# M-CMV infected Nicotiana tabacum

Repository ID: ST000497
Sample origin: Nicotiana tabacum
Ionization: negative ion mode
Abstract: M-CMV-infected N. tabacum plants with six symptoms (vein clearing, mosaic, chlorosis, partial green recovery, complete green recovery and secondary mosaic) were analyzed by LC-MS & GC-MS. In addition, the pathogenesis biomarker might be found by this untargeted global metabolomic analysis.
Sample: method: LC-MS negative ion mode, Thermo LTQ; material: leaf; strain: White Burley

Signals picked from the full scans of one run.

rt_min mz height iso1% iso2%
1.81 343.2 6.2e3 27 -
1.81 370.2 1.5e3 - -
1.81 371.1 9.6e2 - -
1.81 342.3 8.0e2 - -
1.81 361.2 1.8e3 13 -
1.81 319.6 8.2e2 - -
1.82 206.2 1.0e3 - -
1.82 291.1 1.0e3 - -
1.82 389.4 9.3e2 - -
1.83 504.2 5.7e3 29 9
1.83 572.3 1.6e3 29 -
1.84 296.2 1.1e3 - -
1.84 417.3 7.7e2 - -
1.85 287.1 2.9e3 - -
1.85 429.2 2.8e3 23 -
1.85 473.4 1.2e3 - -
1.85 379.1 9.1e2 - -
1.85 416.2 7.7e2 - -
1.86 192.2 1.7e3 - -
1.86 445.3 8.4e2 - -
1.86 421.2 7.8e2 - -
1.87 381.1 2.1e3 - -
1.87 387.3 1.2e3 - -
1.88 433.1 5.5e3 20 -
1.88 295.2 1.9e3 - -
1.88 267.1 8.1e2 - -
1.88 277.1 8.0e2 - -
1.88 472.5 7.3e2 - -
1.89 345.1 5.5e3 17 -
1.89 504.2 4.1e3 30 -
1.89 155.1 3.2e3 - -
1.89 285.1 2.1e3 - -
1.89 232.1 1.9e3 - -
1.89 311.2 1.6e3 - -
1.89 303.1 1.2e3 - -
1.89 304.2 1.1e3 - -
1.89 359.2 7.1e2 - -
1.90 329.2 2.6e3 - -
1.90 206.3 1.3e3 - -
1.91 342.1 4.0e3 29 -
1.91 315.1 2.4e3 - -
1.91 230.1 2.0e3 - -
1.91 244.1 1.5e3 - -
1.91 218.0 1.5e3 - -
1.91 399.2 1.4e3 37 -
1.91 233.1 1.4e3 - -
1.91 451.4 1.2e3 - -
1.91 384.3 1.2e3 - -
1.91 333.8 1.0e3 - -
1.91 452.3 9.9e2 - -
1.91 385.2 9.1e2 - -
1.91 280.3 8.9e2 - -
1.91 234.0 8.6e2 - -
1.91 487.4 8.4e2 - -
1.91 766.3 7.7e2 - -
1.92 231.1 2.8e3 - -
1.92 142.1 2.0e3 - -
1.92 240.1 1.5e3 - -
1.92 289.1 1.3e3 - -
1.92 383.2 1.2e3 - -
1.92 290.0 1.2e3 - -
1.92 382.3 1.1e3 - -
1.92 365.2 1.0e3 - -
1.92 366.3 9.7e2 - -
1.92 443.2 7.4e2 - -
1.92 450.4 7.3e2 - -
1.93 265.2 2.2e3 - -
1.93 242.1 1.4e3 - -
1.93 323.2 1.4e3 - -
1.93 509.1 9.9e2 - -
1.93 274.1 9.3e2 - -
1.93 332.2 7.8e2 - -
1.93 307.2 5.2e3 18 -
1.93 235.0 1.6e3 - -
1.94 270.1 5.6e3 23 -
1.94 258.2 2.7e3 - -
1.94 332.9 2.4e3 16 -
1.94 236.0 2.2e3 - -
1.94 248.1 2.2e3 - -
1.94 247.2 2.1e3 - -
1.94 210.0 1.6e3 - -
1.94 369.2 1.4e3 - -
1.94 225.9 1.3e3 - -
1.94 457.4 1.3e3 48 -
1.94 306.1 1.1e3 - -
1.94 435.2 1.1e3 41 -
1.94 296.2 1.0e3 - -
1.94 370.1 7.8e2 - -
1.95 222.1 3.0e3 - -
1.95 275.0 1.5e3 21 -
1.95 188.1 9.9e2 - -
1.95 351.3 7.7e2 - -
1.96 245.1 2.7e3 - -
1.96 551.2 2.4e3 36 -
1.96 357.2 2.0e3 - -
1.96 178.2 2.0e3 - -
1.96 403.1 1.2e3 - -
1.96 353.2 7.3e2 - -
1.97 208.0 1.1e3 - -
1.97 326.2 8.2e2 - -
1.97 243.1 3.5e3 - -
1.97 181.0 2.3e3 - -
1.98 515.3 3.3e3 27 16
1.98 335.1 1.9e3 - -
1.98 331.1 1.8e3 - -
1.98 419.3 1.8e3 37 -
1.98 472.3 7.1e2 - -
1.99 266.1 2.3e3 - -
1.99 160.2 9.0e2 - -
2.00 327.2 3.2e3 33 -
2.00 374.3 9.2e2 - -
2.01 421.2 7.1e2 - -
2.02 431.3 3.3e3 25 -
2.02 504.3 3.1e3 - -
2.02 278.2 3.0e3 - -
2.02 501.4 8.2e2 - -
2.02 458.5 7.7e2 46 -
2.02 398.2 7.6e2 - -
2.02 425.1 7.6e2 - -
2.02 481.2 2.2e3 31 17
2.02 192.2 1.3e3 - -
2.02 401.3 1.2e3 32 -
2.02 499.3 1.1e3 - -
2.02 506.3 8.7e2 - -
2.02 432.2 8.4e2 - -
2.03 359.3 1.6e3 - -
2.03 400.3 1.5e3 - -
2.03 353.0 1.4e3 - -
2.03 551.3 1.1e3 - -
2.03 324.2 8.8e2 - -
2.04 436.3 4.2e3 23 9
2.04 345.1 2.4e3 - -
2.04 275.1 1.9e3 28 -
2.04 403.1 1.1e3 - -
2.04 387.3 1.0e3 - -
2.04 586.4 8.6e2 59 -
2.04 301.0 7.9e2 - -
2.04 511.2 7.7e2 - -
2.05 251.1 2.4e3 - -
2.05 295.2 1.5e3 - -
2.05 445.3 8.3e2 - -
2.05 325.2 8.1e2 - -
2.06 371.3 3.3e3 29 -
2.06 286.2 1.4e3 - -
2.06 580.1 1.4e3 52 -
2.06 287.1 1.3e3 - -
2.06 585.6 8.3e2 - -
2.06 463.2 7.3e2 - -
2.06 252.1 1.3e3 - -
2.06 455.2 9.4e2 - -
2.07 504.3 3.5e3 40 -
2.07 382.2 3.0e3 - -
2.07 319.3 1.9e3 33 -
2.07 489.1 1.5e3 34 -
2.07 407.2 1.5e3 - -
2.07 288.2 1.2e3 - -
2.07 292.2 1.0e3 - -
2.07 362.4 7.8e2 - -
2.08 563.4 1.0e3 43 -
2.08 363.1 7.6e2 - -
2.09 449.2 1.9e3 34 -
2.09 156.1 1.6e3 - -
2.10 411.2 2.0e3 29 -
2.10 294.2 9.8e2 - -
2.10 353.3 9.3e2 - -
2.11 313.1 7.0e2 - -
2.12 289.2 2.5e3 - -
2.12 299.2 7.2e2 - -
2.13 81.0 5.0e3 - -
2.13 182.0 3.6e3 - -
2.13 592.3 2.2e3 56 -
2.13 337.2 2.1e3 - -
2.13 222.2 1.8e3 - -
2.13 344.3 1.0e3 - -
2.13 565.4 1.0e3 - -
2.13 266.1 8.4e2 - -
2.14 221.0 1.7e3 - -
2.14 236.1 1.6e3 - -
2.14 282.5 1.3e3 - -
2.14 268.1 8.3e2 - -
2.15 595.4 1.2e3 51 -
2.15 373.3 9.1e2 - -
2.15 231.1 2.1e3 - -
2.15 272.1 1.9e3 - -
2.15 195.0 1.7e3 - -
2.15 259.1 1.2e3 - -
2.15 288.2 9.4e2 - -
2.15 277.1 9.4e2 - -
2.15 401.1 7.8e2 - -
2.16 307.8 3.9e3 - -
2.16 529.3 3.1e3 34 17
2.16 188.1 2.7e3 - -
2.16 532.4 1.8e3 - -
2.16 243.2 1.7e3 - -
2.16 230.1 1.6e3 - -
2.16 290.2 7.8e2 - -
2.16 262.1 7.7e2 - -
2.16 491.2 7.0e2 - -
2.17 455.3 5.8e3 26 -
2.17 201.2 5.2e3 20 -
2.17 939.0 4.8e3 - -
2.17 623.6 4.0e3 - -
2.17 292.1 2.9e3 - -
2.17 516.6 2.3e3 36 -
2.17 267.2 2.0e3 - -
2.17 246.1 1.9e3 - -
2.17 248.2 1.7e3 - -
2.17 244.1 1.7e3 - -
2.17 369.7 1.3e3 - -
2.17 874.1 1.3e3 - -
2.17 857.5 1.3e3 41 -
2.17 271.1 1.3e3 - -
2.17 856.5 1.3e3 - -
2.17 872.0 1.1e3 - -
2.17 622.5 9.6e2 - -
2.17 621.6 8.5e2 - -
2.17 575.7 8.1e2 - -
2.17 860.4 7.0e2 - -
2.18 253.2 4.4e3 - -
2.18 647.6 3.9e3 - -
2.18 663.5 3.4e3 - -
2.18 438.3 2.3e3 - -
2.18 291.3 1.7e3 - -
2.18 293.1 1.2e3 - -
2.18 320.9 1.1e3 - -
2.18 454.4 9.6e2 - -
2.18 321.4 1.5e3 - -
2.18 411.3 1.5e3 - -
2.18 451.3 1.4e3 - -
2.18 329.2 1.3e3 - -
2.18 413.2 9.5e2 - -
2.18 340.3 7.3e2 - -
2.19 407.0 2.4e3 - -
2.19 434.3 1.0e3 - -
2.19 445.5 8.7e2 - -
2.19 379.1 8.1e2 - -
2.20 579.4 1.6e3 - -
2.20 82.5 1.1e3 - -
2.20 302.2 1.1e3 - -
2.20 429.3 1.1e3 - -
2.20 258.2 7.4e2 - -
2.21 222.7 4.5e3 - -
2.21 295.2 1.7e3 - -
2.22 289.0 4.6e3 - -
2.22 211.1 4.1e3 - -
2.22 245.0 3.2e3 - -
2.22 485.3 1.2e3 - -
2.22 344.3 9.9e2 - -
2.22 458.3 9.2e2 - -
2.22 386.3 7.6e2 - -
2.22 212.1 1.2e3 - -
2.22 493.3 1.1e3 35 -
2.22 423.2 9.3e2 - -
2.23 400.3 8.3e2 - -
2.24 160.2 1.6e3 - -
2.24 411.3 1.3e3 - -
2.24 264.2 1.2e3 - -
2.24 444.6 7.3e2 - -
2.25 357.1 1.5e3 - -
2.25 239.0 1.2e3 - -
2.25 449.3 1.0e3 - -
2.25 286.2 8.0e2 - -
2.26 178.3 2.1e3 - -
2.27 288.9 3.3e3 - -
2.27 389.2 3.1e3 21 -
2.27 417.4 2.3e3 - -
2.27 263.2 1.4e3 - -
2.27 251.2 1.1e3 - -
2.27 292.4 9.1e2 - -
2.27 405.3 7.6e2 - -
2.28 307.2 3.3e3 - -
2.28 192.3 2.3e3 - -
2.28 433.3 1.7e3 - -
2.28 434.3 1.3e3 39 -
2.28 486.5 9.6e2 - -
2.28 461.2 8.4e2 - -
2.28 538.0 8.1e2 - -
2.28 331.2 7.7e2 - -
2.29 368.1 3.2e3 - -
2.29 357.3 1.5e3 - -
2.29 408.3 1.4e3 41 -
2.29 363.2 1.3e3 - -
2.29 429.2 1.2e3 - -
2.29 421.2 1.0e3 - -
2.29 415.1 9.0e2 - -
2.29 386.4 8.9e2 - -
2.29 328.7 8.8e2 - -
2.29 233.1 8.0e2 - -
2.29 316.4 7.7e2 - -
2.29 436.4 7.2e2 - -
2.30 407.4 1.6e3 - -
2.30 226.2 7.6e2 - -
2.30 320.4 7.4e2 - -
2.31 132.2 5.1e3 - -
2.31 336.3 4.3e3 - -
2.31 385.1 1.7e3 - -
2.31 399.1 1.5e3 - -
2.31 386.2 1.3e3 - -
2.31 268.2 8.6e2 - -
2.31 490.7 7.3e2 - -
2.31 514.3 1.2e3 - -
2.31 258.6 1.1e3 - -
2.31 321.1 1.1e3 - -
2.33 250.4 2.6e3 - -
2.33 513.2 2.2e3 - -
2.33 393.2 1.4e3 - -
2.33 343.1 1.0e3 - -
2.33 683.4 8.6e2 - -
2.33 335.3 8.1e2 - -
2.34 361.2 1.3e3 - -
2.34 424.2 1.1e3 - -
2.34 236.1 9.8e2 - -
2.34 355.0 8.2e2 - -
2.35 784.3 2.7e3 37 -
2.35 417.4 2.3e3 42 -
2.35 289.2 1.7e3 - -
2.35 265.1 1.6e3 - -
2.35 333.1 1.1e3 - -
2.35 359.2 9.3e2 - -
2.35 319.5 9.2e2 - -
2.35 416.4 8.7e2 - -
2.35 266.4 7.3e2 - -
2.36 225.0 1.3e3 - -
2.36 296.3 8.5e2 - -
2.36 462.3 7.4e2 - -
2.36 507.2 7.4e2 - -
2.36 447.3 7.2e2 - -
2.36 349.1 1.3e3 - -
2.37 358.3 7.4e2 - -
2.37 559.6 7.1e2 - -
2.37 605.3 7.1e2 - -
2.38 567.4 1.7e3 42 -
2.39 445.3 1.5e3 - -
2.39 391.2 7.6e2 - -
2.39 377.2 7.2e2 - -
2.40 368.0 4.4e3 20 22
2.40 356.4 1.5e3 - -
2.40 390.1 1.2e3 - -
2.40 350.3 9.7e2 - -
2.40 446.3 9.5e2 - -
2.40 366.2 7.3e2 - -
2.40 488.3 7.0e2 - -
2.40 323.0 2.8e3 - -
2.41 371.2 1.4e3 - -
2.41 321.1 1.1e3 - -
2.41 362.2 9.8e2 - -
2.41 365.1 9.8e2 - -
2.41 398.6 7.8e2 - -
2.42 250.8 2.1e3 - -
2.42 385.3 9.7e2 - -
2.42 364.2 7.1e2 - -
2.43 383.3 8.2e2 - -
2.43 319.5 8.0e2 - -
2.43 430.2 7.8e2 - -
2.44 163.0 5.6e3 - -
2.44 375.2 9.8e2 - -
2.44 478.7 9.3e2 - -
2.44 520.9 7.6e2 - -
2.45 441.3 2.0e3 28 -
2.45 579.4 8.8e2 - -
2.45 263.1 2.7e3 - -
2.45 563.3 2.4e3 40 -
2.45 486.2 1.2e3 - -
2.45 737.3 1.1e3 34 -
2.46 819.1 1.4e3 54 -
2.46 363.3 1.1e3 - -
2.46 522.3 8.9e2 - -
2.47 483.6 7.2e2 - -
2.48 222.3 2.7e3 - -
2.48 367.1 1.9e3 - -
2.48 235.1 1.4e3 - -
2.48 221.0 1.4e3 - -
2.48 393.3 1.2e3 36 -
2.48 547.2 7.8e2 - -
2.49 515.1 2.6e3 33 -
2.49 244.7 2.4e3 - -
2.49 192.3 2.2e3 - -
2.49 431.3 1.9e3 - -
2.49 516.0 7.9e2 - -
2.49 264.2 1.8e3 - -
2.49 314.3 8.6e2 - -
2.50 291.1 1.2e3 - -
2.50 373.1 1.0e3 - -
2.50 309.2 9.9e2 - -
2.50 477.3 7.6e2 - -
2.50 527.3 7.2e2 - -
2.51 318.6 3.1e3 - -
2.51 350.5 2.9e3 - -
2.51 417.4 2.8e3 43 -
2.51 358.3 9.6e2 - -
2.51 258.6 9.1e2 - -
2.51 424.3 9.0e2 - -
2.51 711.3 9.0e2 - -
2.51 275.1 8.8e2 - -
2.51 543.4 7.5e2 - -
2.51 635.1 7.3e2 - -
2.51 451.0 7.2e2 - -
2.52 111.0 2.0e3 - -
2.53 521.3 1.6e3 20 -
2.53 246.2 1.2e3 - -
